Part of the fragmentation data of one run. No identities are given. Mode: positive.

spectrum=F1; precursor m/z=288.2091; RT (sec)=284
mass/charge, relative abundance
286.1830, 28.4
202.0860, 5.1
189.0775, 8.8
188.0717, 29.8
187.0581, 4.3
186.0558, 21.1
176.0673, 14.5
175.0643, 100.0
174.0550, 3.5
159.0687, 3.4
147.0682, 13.2
146.0609, 8.2

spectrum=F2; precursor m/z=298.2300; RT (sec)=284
mass/charge, relative abundance
296.2022, 22.5
212.1079, 4.0
211.0960, 4.8
210.0908, 5.8
200.1045, 3.4
199.0971, 3.6
198.0900, 8.4
186.0909, 8.6
185.0820, 4.0
184.0757, 12.5
183.0732, 2.3
174.0830, 2.5
173.0812, 22.1
172.0763, 89.2
161.0765, 3.0
160.0729, 11.9
159.0682, 100.0
158.0607, 5.4
145.0519, 2.8
130.0647, 2.5

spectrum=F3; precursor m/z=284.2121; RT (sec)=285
mass/charge, relative abundance
214.0879, 2.9
202.0839, 9.0
201.0777, 5.7
200.0711, 6.3
198.0906, 5.3
189.0775, 4.0
188.0711, 19.2
187.0575, 4.5
186.0556, 100.0
185.0845, 6.8
184.0753, 14.9
175.0634, 43.7
174.0549, 9.6
173.0865, 2.1
172.0751, 6.0
159.0687, 5.5
146.0619, 12.6
132.0732, 2.0

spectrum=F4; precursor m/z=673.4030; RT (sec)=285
mass/charge, relative abundance
657.3018, 7.1
611.1589, 7.4
543.2861, 6.8
528.2913, 19.7
527.3185, 21.0
522.1027, 13.9
507.1229, 10.7
503.2380, 32.7
501.1264, 7.1
391.1653, 8.1
382.2609, 22.7
381.6928, 7.4
381.2599, 78.0
357.1808, 32.7
341.1505, 7.4
335.7914, 6.8
333.1175, 10.4
316.1124, 9.4
315.1003, 100.0
288.1906, 12.6
251.0874, 8.4
231.8172, 6.8
227.0190, 9.1
211.1314, 16.5
193.1232, 9.7
192.1501, 7.4
177.0075, 11.0
170.9961, 11.0
169.0513, 6.8
157.0483, 6.5
153.1351, 7.1
129.0580, 7.1
127.0385, 10.7
111.0458, 9.4
110.9987, 7.8
98.9741, 9.1

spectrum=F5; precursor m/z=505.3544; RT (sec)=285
mass/charge, relative abundance
339.2811, 4.4
188.0373, 5.7
171.1380, 42.2
163.1451, 5.5
154.1284, 20.2
153.1302, 100.0
136.1217, 4.6
135.1185, 12.5
125.1418, 4.4
111.1166, 6.7
95.0879, 13.7
85.0624, 4.8
83.0871, 5.5

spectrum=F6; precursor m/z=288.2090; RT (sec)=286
mass/charge, relative abundance
286.1833, 35.2
202.0865, 3.6
189.0765, 4.2
188.0717, 24.7
187.0591, 3.0
186.0566, 27.2
176.0669, 9.9
175.0640, 100.0
174.0551, 3.4
159.0692, 2.5
147.0678, 13.2
146.0615, 6.9

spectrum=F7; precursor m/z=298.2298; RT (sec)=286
mass/charge, relative abundance
296.2029, 23.3
212.1048, 4.1
211.0987, 3.1
210.0923, 6.3
199.0973, 5.5
198.0906, 9.8
196.0760, 3.5
187.0972, 2.8
186.0918, 12.6
185.0816, 4.0
184.0768, 10.0
183.0678, 4.9
175.0636, 5.2
174.0839, 3.8
173.0821, 16.9
172.0764, 84.0
168.0775, 2.2
160.0727, 17.8
159.0688, 100.0
158.0583, 3.2
146.0603, 2.4
145.0554, 4.8
130.0652, 3.0

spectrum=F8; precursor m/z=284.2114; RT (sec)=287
mass/charge, relative abundance
216.1040, 2.2
214.0819, 2.1
202.0870, 5.6
201.0767, 5.6
200.0721, 8.8
199.0593, 2.1
188.0721, 16.7
187.0605, 3.3
186.0564, 100.0
185.0857, 4.2
184.0766, 12.8
176.0702, 3.0
175.0638, 35.3
174.0547, 11.6
172.0790, 4.3
159.0694, 5.3
147.0681, 4.3
146.0612, 13.3

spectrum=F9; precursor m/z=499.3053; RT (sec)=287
mass/charge, relative abundance
454.8746, 9.7
432.2165, 10.6
358.1948, 21.6
357.1938, 47.9
356.2431, 10.2
355.2333, 9.3
354.2315, 7.6
353.2267, 100.0
330.1570, 8.1
329.1573, 56.4
311.1943, 12.3
288.2131, 29.3
286.1068, 12.7
282.2708, 11.4
253.1630, 11.4
252.1296, 15.7
212.1270, 13.6
211.1339, 18.2
207.0334, 13.1
183.0999, 65.7
181.1620, 12.7
169.0518, 21.2
111.0797, 10.6

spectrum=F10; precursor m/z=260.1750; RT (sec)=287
mass/charge, relative abundance
247.1145, 7.5
232.1674, 7.2
189.0795, 8.0
188.0815, 9.1
186.0764, 8.0
176.0709, 6.9
175.0619, 100.0
174.9234, 4.4
159.0602, 7.2
158.0569, 5.8
147.0682, 31.3
146.0632, 26.1
133.0496, 6.4
119.0784, 6.1
104.0536, 9.1

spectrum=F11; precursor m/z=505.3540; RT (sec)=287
mass/charge, relative abundance
502.2987, 4.5
288.1915, 5.8
286.1931, 4.1
274.1906, 5.8
249.0521, 9.0
203.0268, 4.5
189.1496, 4.7
172.1433, 10.7
171.1390, 60.7
154.1310, 11.1
153.1285, 100.0
137.9911, 5.1
136.1108, 7.9
135.1175, 32.3
133.1010, 8.1
129.0560, 5.8
111.1163, 5.6
108.0906, 5.1
107.0923, 4.1
97.0671, 7.9
93.0686, 5.6
85.0215, 7.0
83.0864, 7.7
80.0539, 7.7
69.0708, 6.6

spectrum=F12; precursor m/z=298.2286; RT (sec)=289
mass/charge, relative abundance
296.2012, 100.0
294.1851, 3.5
279.0996, 3.5
229.1572, 2.9
226.1281, 5.8
225.1140, 11.5
224.0971, 6.9
212.1081, 3.6
211.0985, 9.9
210.0937, 31.7
209.1025, 3.0
200.1091, 6.6
199.1021, 4.2
198.0927, 15.0
197.0861, 3.6
196.0786, 10.5
188.0671, 4.9
186.0920, 9.1
185.0830, 25.2
184.0757, 41.5
183.0706, 25.4
175.0657, 7.0
174.0864, 4.9
173.0835, 19.8
172.0768, 65.6
168.0808, 7.8
161.0765, 2.8
160.0728, 25.1
159.0683, 93.7
158.0556, 4.6
157.0811, 2.7
156.0841, 2.7
154.0656, 2.8
147.0607, 3.2
146.0653, 13.0
145.0502, 7.6

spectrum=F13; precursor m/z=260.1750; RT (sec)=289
mass/charge, relative abundance
258.1472, 37.5
233.1400, 20.0
200.0973, 18.8
189.0844, 19.4
188.0680, 46.9
187.0606, 23.8
177.0677, 13.1
176.0657, 41.3
175.0661, 100.0
159.0685, 16.2
147.0676, 48.1
146.0613, 16.9
130.0743, 13.1
104.0538, 20.0
103.0485, 13.1

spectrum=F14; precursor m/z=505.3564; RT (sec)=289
mass/charge, relative abundance
503.3144, 6.5
466.9999, 3.8
293.1692, 4.6
289.1450, 5.7
235.1688, 4.9
189.1412, 5.1
171.1396, 70.6
154.1392, 4.4
154.0521, 5.5
153.1293, 100.0
135.1165, 28.3
111.1202, 10.6
111.0783, 6.3
108.8475, 4.0
107.0859, 15.8
97.0655, 11.0
93.0669, 6.5
81.0723, 4.9

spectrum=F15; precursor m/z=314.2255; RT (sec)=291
mass/charge, relative abundance
312.2301, 17.8
297.2028, 3.0
296.1998, 14.6
254.1508, 3.5
245.1026, 3.5
230.1190, 3.8
216.1047, 10.2
212.1052, 11.4
210.0915, 9.0
202.0854, 7.7
200.1060, 4.3
199.0920, 3.9
198.0915, 32.5
197.0816, 4.1
196.0810, 3.7
189.0768, 9.0
188.0707, 27.9
186.0859, 10.0
185.0849, 9.4
184.0757, 15.7
183.0690, 7.0
176.0686, 15.0
175.0631, 78.7
174.0562, 13.4
173.0813, 10.5
172.0765, 55.5
162.0569, 22.9
160.0762, 22.5
159.0680, 100.0
158.0600, 20.3
156.0780, 3.4
147.0685, 6.4
146.0606, 18.4
145.0525, 5.6
144.0479, 3.3
130.0641, 3.5

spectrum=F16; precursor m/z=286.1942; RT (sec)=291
mass/charge, relative abundance
202.0864, 5.2
201.0745, 2.5
200.0722, 5.3
189.0790, 7.5
188.0709, 27.9
187.0602, 14.9
186.0567, 100.0
176.0672, 9.2
175.0635, 67.7
174.0558, 6.4
162.0546, 2.2
159.0685, 4.2
147.0679, 15.2
146.0598, 15.1
130.0665, 2.3

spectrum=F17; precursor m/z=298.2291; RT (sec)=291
mass/charge, relative abundance
296.1998, 28.6
226.1271, 5.2
224.0996, 4.7
214.1246, 11.1
213.0840, 3.7
212.0957, 5.3
211.0918, 5.6
210.0927, 7.7
209.0926, 5.8
201.1057, 4.4
200.0996, 6.0
199.0997, 7.9
198.0915, 21.3
197.0765, 5.2
196.0890, 4.7
189.0792, 4.4
188.0726, 5.5
186.0887, 16.6
185.0880, 54.5
184.0751, 86.4
183.0627, 4.7
179.0319, 3.5
177.0417, 4.7
176.0847, 5.0
175.0627, 15.8
174.1026, 5.0
173.0815, 16.9
172.0780, 64.0
168.0821, 24.8
162.0563, 6.1
161.0841, 5.2
160.0699, 11.0
159.0695, 100.0
146.0645, 8.7
121.0477, 6.0
102.0349, 5.3

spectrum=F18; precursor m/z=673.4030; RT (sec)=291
mass/charge, relative abundance
528.3119, 18.1
527.3195, 38.8
504.2498, 6.0
503.2425, 22.2
433.1706, 4.8
399.2631, 4.4
391.0904, 6.8
383.2620, 4.2
382.2603, 14.3
381.2594, 100.0
379.1697, 6.0
375.1837, 5.5
373.1739, 5.9
363.2425, 4.2
357.1915, 7.3
335.2199, 5.3
333.1170, 17.2
326.2594, 6.0
317.1210, 6.2
316.1133, 4.6
315.1053, 53.5
300.2278, 4.8
297.0994, 4.2
295.1470, 4.0
288.1965, 4.4
276.1463, 5.3
245.1042, 4.0
211.1346, 15.4
211.0419, 5.3
205.0477, 3.8
193.1147, 4.0
191.0212, 5.7
185.0116, 9.2
169.0453, 8.2
159.0680, 4.8
159.0037, 4.6

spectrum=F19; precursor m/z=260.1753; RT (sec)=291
mass/charge, relative abundance
258.1565, 16.4
215.0891, 11.3
196.0756, 16.4
189.0751, 19.0
188.0748, 36.4
187.0637, 16.4
186.0588, 46.7
176.0613, 23.1
175.0659, 100.0
174.0606, 11.3
158.0647, 20.0
147.9893, 10.3
147.0666, 25.1
146.0637, 15.9
134.0954, 17.4

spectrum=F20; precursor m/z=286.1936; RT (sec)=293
mass/charge, relative abundance
202.0876, 7.1
201.0795, 4.8
200.0726, 7.5
189.0769, 3.7
188.0708, 18.8
187.0589, 14.3
186.0571, 100.0
176.0706, 5.0
175.0636, 43.0
174.0545, 8.2
147.0679, 7.8
146.0610, 10.8

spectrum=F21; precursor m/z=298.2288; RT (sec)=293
mass/charge, relative abundance
296.2031, 24.0
253.1426, 2.7
242.1496, 3.1
228.1224, 4.1
213.1028, 4.4
212.1028, 7.9
211.0966, 10.7
210.1004, 20.2
202.0923, 5.4
200.0947, 3.7
199.1004, 2.7
198.0935, 8.9
197.0767, 3.7
196.0721, 5.2
186.0890, 26.7
185.0876, 28.9
184.0764, 91.8
183.9872, 2.5
183.0655, 10.0
182.1069, 3.0
180.0826, 3.1
175.0629, 6.4
174.0860, 8.2
173.0798, 21.3
172.0766, 100.0
168.0819, 18.1
162.0565, 3.7
160.0792, 6.5
159.0688, 97.9
158.0729, 3.5
146.0563, 4.5
145.0542, 10.4
131.0719, 3.0
130.0699, 5.9
117.0767, 4.7

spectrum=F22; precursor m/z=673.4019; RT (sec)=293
mass/charge, relative abundance
670.7062, 3.9
561.2925, 5.7
540.1573, 5.3
528.3242, 16.2
527.3237, 34.3
503.2450, 41.9
496.0751, 10.4
411.1704, 3.9
384.2760, 5.9
382.2653, 15.3
381.2607, 100.0
373.1662, 5.9
357.1900, 15.1
355.1490, 3.9
354.2367, 4.5
334.1357, 4.5
333.1061, 4.3
316.1019, 6.3
315.1069, 53.0
313.1347, 7.0
307.2264, 5.7
297.0887, 4.1
286.1930, 4.1
265.1264, 4.5
245.1045, 6.9
245.0346, 4.9
231.0905, 7.2
212.1362, 5.1
211.1377, 15.3
187.0602, 8.0
185.0345, 6.5
171.1466, 4.9
169.0482, 4.7
161.0114, 7.2
131.0719, 6.7
75.0479, 5.5

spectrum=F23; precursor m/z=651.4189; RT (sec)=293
mass/charge, relative abundance
341.2654, 2.9
293.1241, 6.6
275.1195, 5.9
257.1037, 9.7
239.0945, 9.7
213.0772, 3.4
201.0758, 3.8
189.1507, 11.3
172.1405, 6.2
171.1391, 83.8
171.0634, 2.8
154.1343, 8.6
153.1288, 100.0
153.0551, 2.0
151.0736, 2.3
147.0691, 5.4
135.1185, 16.4
129.0560, 4.0
115.0784, 3.8
111.1151, 3.0
107.0869, 2.1
97.0665, 5.2
95.0889, 2.4
85.0324, 3.2

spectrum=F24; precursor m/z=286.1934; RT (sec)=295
mass/charge, relative abundance
214.0880, 2.4
202.0880, 5.7
201.0801, 6.2
200.0714, 5.0
189.0797, 6.0
188.0708, 16.0
187.0591, 8.3
186.0570, 100.0
176.0684, 2.9
175.0647, 33.9
174.0576, 5.4
147.0683, 5.4
146.0639, 11.8

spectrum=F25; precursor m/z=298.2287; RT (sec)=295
mass/charge, relative abundance
296.2023, 15.0
278.9294, 2.5
266.9985, 2.7
244.1281, 2.4
241.1495, 2.2
215.0898, 2.0
212.1088, 3.2
211.0992, 6.3
210.0892, 10.1
201.0839, 2.4
199.0982, 3.3
198.0954, 11.2
197.0812, 3.8
196.0756, 8.0
188.1170, 3.0
187.1106, 2.7
186.0914, 22.8
185.0832, 52.5
184.0775, 78.2
183.0774, 3.8
173.0854, 6.3
172.0744, 54.0
170.0647, 2.2
169.0810, 2.4
168.0821, 9.8
167.0690, 2.9
162.0601, 3.5
160.0754, 11.5
159.0694, 100.0
158.0652, 3.2
154.0838, 2.0
130.0671, 3.4
120.0404, 3.0

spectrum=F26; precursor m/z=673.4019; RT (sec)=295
mass/charge, relative abundance
600.4625, 7.0
553.2288, 4.3
528.3167, 11.1
527.3224, 26.7
519.2092, 6.8
504.2438, 3.8
503.2484, 31.2
409.1570, 3.8
392.0882, 4.7
391.1674, 4.1
382.2625, 19.5
381.2634, 100.0
377.1877, 4.4
366.2140, 5.5
359.1854, 5.1
357.1905, 9.7
333.9851, 6.5
333.1183, 13.6
331.1407, 6.6
316.1075, 13.6
315.1051, 81.6
287.1326, 4.9
281.1267, 4.9
257.0219, 5.2
245.0352, 5.1
239.1147, 3.8
227.0970, 4.7
219.0151, 6.3
212.1316, 7.8
211.1334, 33.8
209.0749, 4.0
187.0579, 6.5
177.0169, 5.7
170.0564, 5.1
169.0522, 5.2
85.0300, 4.7

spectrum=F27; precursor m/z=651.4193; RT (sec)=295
mass/charge, relative abundance
293.1228, 2.8
275.1135, 5.4
257.1030, 2.1
239.0949, 9.3
189.1479, 7.1
172.1433, 8.8
171.1402, 83.7
171.0682, 2.8
154.1322, 12.2
153.1292, 100.0
153.0561, 7.1
147.0674, 2.9
136.1196, 2.1
135.1178, 24.2
129.0593, 3.4
111.1178, 2.9
111.0500, 4.3
97.0658, 3.0
95.0828, 2.4

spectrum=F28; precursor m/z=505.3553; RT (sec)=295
mass/charge, relative abundance
503.2574, 3.6
277.1812, 3.8
235.1591, 2.4
201.1063, 3.6
200.1764, 3.5
172.1456, 5.2
171.1388, 44.9
154.1320, 8.3
153.1283, 100.0
135.1187, 22.7
129.0546, 4.4
112.0831, 4.2
111.1247, 5.4
109.1034, 3.7
107.0859, 3.5
97.0657, 4.0
95.0884, 8.3
93.0731, 2.4
81.0709, 4.5
69.0709, 4.5

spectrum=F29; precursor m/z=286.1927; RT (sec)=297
mass/charge, relative abundance
214.0866, 2.5
202.0872, 7.2
201.0767, 3.5
200.0722, 8.7
189.0787, 4.0
188.0718, 19.3
187.0591, 8.3
186.0571, 100.0
176.0647, 3.3
175.0636, 42.0
174.0558, 8.7
147.0704, 6.3
146.0609, 11.4

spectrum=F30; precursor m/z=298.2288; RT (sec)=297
mass/charge, relative abundance
296.2000, 22.1
282.1964, 2.5
214.1252, 3.1
212.1076, 3.5
211.1012, 3.7
210.0936, 13.9
201.1154, 2.7
200.1032, 5.8
199.0986, 3.5
198.0923, 18.4
196.0801, 4.3
188.0679, 3.6
187.0967, 4.9
186.0939, 27.1
185.0845, 58.2
184.0786, 97.9
183.0685, 2.6
177.0423, 4.0
175.0626, 2.3
173.0850, 10.1
172.0786, 67.5
171.0656, 3.3
170.0941, 3.1
169.0660, 2.1
168.0851, 12.9
167.0690, 2.3
162.0764, 2.2
160.0738, 11.0
159.0695, 100.0
158.0592, 3.9
146.0679, 3.7
145.0513, 8.4

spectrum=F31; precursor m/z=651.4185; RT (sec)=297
mass/charge, relative abundance
293.1277, 7.4
275.1206, 3.2
257.1088, 4.0
239.0922, 4.8
213.0811, 3.1
201.0742, 2.6
190.1533, 2.7
189.1520, 13.4
185.9899, 2.2
172.1408, 12.4
171.1389, 90.9
171.0668, 5.6
163.0646, 2.1
159.0685, 2.5
157.0545, 2.2
154.1313, 6.1
154.0601, 2.2
153.1297, 100.0
153.0576, 4.8
147.0685, 4.9
136.1219, 4.2
135.1178, 21.5
129.0548, 6.1
111.0915, 3.0
109.1090, 2.0
107.0859, 2.3
97.0663, 3.9
93.0731, 2.3
85.0312, 2.4

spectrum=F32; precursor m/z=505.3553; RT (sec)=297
mass/charge, relative abundance
460.1519, 2.2
455.1611, 2.2
311.1837, 3.5
272.0422, 3.2
220.2242, 2.2
172.1374, 6.8
171.1398, 58.5
154.1334, 5.4
153.1285, 100.0
153.0254, 3.5
135.1176, 24.0
120.0613, 3.0
115.0719, 2.3
112.1236, 2.6
111.0799, 4.3
95.0946, 2.7
94.0719, 4.3
85.0575, 3.4
83.0875, 6.8
81.0723, 3.6
70.0704, 4.9
69.0709, 3.5

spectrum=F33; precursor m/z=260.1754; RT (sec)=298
mass/charge, relative abundance
258.1472, 8.7
207.0705, 13.3
204.1003, 14.5
203.1816, 10.8
200.1133, 10.0
189.0711, 14.1
188.0734, 14.5
186.0549, 25.3
177.0763, 10.0
175.0660, 100.0
147.0635, 12.0
146.0627, 31.6
130.0671, 12.9
93.0608, 12.5

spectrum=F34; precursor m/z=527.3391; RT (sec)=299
mass/charge, relative abundance
525.2990, 4.7
523.6203, 6.7
506.1921, 3.7
501.2994, 6.7
492.7307, 5.5
440.1106, 4.9
423.2656, 7.1
392.2516, 3.7
382.2638, 21.7
381.2608, 100.0
373.1745, 3.7
359.1969, 4.1
358.1949, 8.3
357.1871, 75.7
329.1523, 4.7
314.2152, 3.9
298.2169, 3.7
264.1829, 11.4
260.1638, 4.3
258.1365, 6.1
247.1145, 4.9
229.1472, 7.7
214.0437, 4.3
212.1346, 14.4
211.1305, 48.1
210.9497, 4.3
188.0642, 4.7
187.0803, 5.3
183.0975, 6.1
169.0518, 5.1
155.0027, 5.9
137.1389, 7.1
116.9941, 3.9
85.0333, 5.9

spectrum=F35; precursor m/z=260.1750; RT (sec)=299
mass/charge, relative abundance
258.1570, 26.2
200.0631, 19.1
188.0729, 76.2
186.0607, 42.3
177.0675, 14.9
176.0663, 30.4
175.0621, 100.0
170.0811, 20.8
162.0647, 11.9
147.0683, 72.6
146.0574, 27.4
132.0956, 13.7
117.0630, 13.1

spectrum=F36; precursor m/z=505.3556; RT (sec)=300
mass/charge, relative abundance
180.1426, 2.3
172.1407, 8.3
171.1425, 31.9
154.1325, 5.0
153.1283, 100.0
136.1211, 3.9
135.1181, 22.4
129.1308, 3.7
111.1192, 8.9
109.1036, 2.2
107.0877, 3.8
97.0656, 2.2
95.0860, 3.2
94.0902, 2.8
85.0333, 2.9
69.0708, 2.0

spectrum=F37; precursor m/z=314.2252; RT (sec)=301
mass/charge, relative abundance
312.2289, 45.3
298.2124, 3.5
256.1710, 2.2
242.1591, 2.1
240.1410, 2.2
228.1294, 2.6
227.0962, 2.9
214.1188, 2.6
212.1068, 4.4
211.0974, 2.5
202.0862, 5.2
200.0746, 4.5
199.1005, 6.9
198.0934, 10.0
196.0684, 2.7
189.0762, 13.9
188.0708, 43.4
187.0928, 4.0
186.0668, 14.7
185.0810, 2.7
184.0754, 13.9
183.0694, 3.3
177.0646, 2.5
176.0670, 9.9
175.0616, 100.0
174.0556, 15.6
173.0876, 4.5
172.0776, 29.9
162.0543, 7.2
160.0717, 11.7
159.0685, 70.2
158.0592, 7.2
154.0674, 2.2
147.0700, 8.7
146.0618, 21.5

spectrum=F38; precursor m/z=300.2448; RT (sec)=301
mass/charge, relative abundance
298.2168, 100.0
214.1224, 2.9
200.0756, 2.3
198.0903, 8.9
186.0888, 12.4
185.0822, 23.4
184.0765, 34.9
175.0643, 3.4
173.0808, 7.2
172.0759, 38.6
168.0805, 6.7
160.0726, 5.6
159.0691, 50.4

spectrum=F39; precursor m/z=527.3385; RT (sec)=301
mass/charge, relative abundance
525.2941, 4.6
397.2278, 5.7
382.2670, 12.2
381.2591, 86.3
373.1452, 6.7
358.1828, 6.9
357.1873, 100.0
337.1482, 5.5
333.1457, 4.2
274.1796, 6.7
268.1548, 4.4
263.1681, 6.7
263.0440, 5.7
261.0011, 4.0
258.1565, 5.9
245.1042, 14.9
229.1564, 4.6
221.1134, 5.1
212.1342, 16.4
211.1316, 82.5
193.1236, 4.2
187.0637, 7.4
183.0972, 17.7
173.0110, 6.3
169.0482, 11.8

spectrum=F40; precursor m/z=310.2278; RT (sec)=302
mass/charge, relative abundance
284.2012, 3.9
270.1836, 3.5
263.1060, 8.5
248.1070, 5.3
245.1042, 4.1
228.1444, 5.2
227.0962, 4.2
226.0952, 3.9
225.1122, 4.2
221.1134, 4.2
214.1273, 5.2
213.1121, 5.5
212.0617, 6.0
211.1012, 3.5
210.0859, 7.5
200.0792, 6.3
199.0894, 4.9
198.0920, 25.8
196.0724, 5.2
189.0739, 4.7
188.0724, 23.2
187.0600, 4.6
186.0869, 19.5
185.0821, 21.5
184.0761, 12.1
183.0713, 4.6
175.0629, 10.0
173.0789, 10.2
172.0766, 79.1
170.0641, 3.6
160.0756, 27.1
159.0677, 100.0
146.0648, 3.5
142.0637, 6.8
132.0807, 3.3
130.0594, 5.5

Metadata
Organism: Pseudomonas aeruginosa
Acquired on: microTOF LC
Sample: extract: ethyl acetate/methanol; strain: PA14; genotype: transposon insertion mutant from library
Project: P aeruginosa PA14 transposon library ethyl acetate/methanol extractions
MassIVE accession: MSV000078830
